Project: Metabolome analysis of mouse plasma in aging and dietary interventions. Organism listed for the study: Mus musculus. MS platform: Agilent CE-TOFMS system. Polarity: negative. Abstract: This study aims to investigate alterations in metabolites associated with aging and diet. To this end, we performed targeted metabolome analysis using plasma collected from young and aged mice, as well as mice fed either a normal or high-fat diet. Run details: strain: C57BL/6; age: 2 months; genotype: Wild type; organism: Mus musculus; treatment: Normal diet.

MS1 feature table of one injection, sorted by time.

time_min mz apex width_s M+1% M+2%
10.53 92.133 9.8e3 39 - -
10.53 134.044 2.4e3 57 - -
10.53 152.064 2.0e3 16 - -
10.54 59.983 1.5e4 23 - -
10.54 60.184 6.9e3 87 - -
10.54 60.166 6.9e3 27 - -
10.56 60.130 8.8e3 8 - -
10.56 62.024 2.2e3 3 - -
10.57 59.887 8.7e3 10 - -
10.58 120.173 7.7e3 19 - -
10.61 61.391 2.0e3 5 - -
10.61 73.030 1.9e3 73 - -
10.62 120.690 3.2e3 6 - -
10.62 61.272 2.2e3 7 - -
10.63 60.347 4.9e3 7 - -
10.63 92.549 1.7e3 5 - -
10.64 92.191 4.4e3 5 - -
10.64 194.984 2.1e3 20 - -
10.65 120.920 2.6e3 7 - -
10.65 61.190 2.5e3 6 - -
10.65 134.044 2.4e3 4 - -
10.65 118.261 2.0e3 5 - -
10.66 59.979 1.4e4 7 - -
10.66 60.256 5.9e3 6 - -
10.66 124.036 2.2e3 15 - -
10.67 118.818 1.7e3 5 - -
10.68 94.992 2.2e3 28 - -
10.70 92.162 8.9e3 6 - -
10.70 61.163 2.4e3 5 - -
10.70 120.997 2.4e3 7 - -
10.70 92.515 1.8e3 7 - -
10.71 119.479 1.9e4 4 - -
10.71 60.867 2.7e3 6 - -
10.71 118.641 1.8e3 5 - -
10.72 134.043 2.3e3 6 - -
10.72 152.059 1.9e3 11 - -
10.73 106.022 1.8e3 9 - -
10.74 58.972 4.4e3 7 - -
10.75 91.037 2.4e3 5 - -
10.75 77.024 1.7e3 7 - -
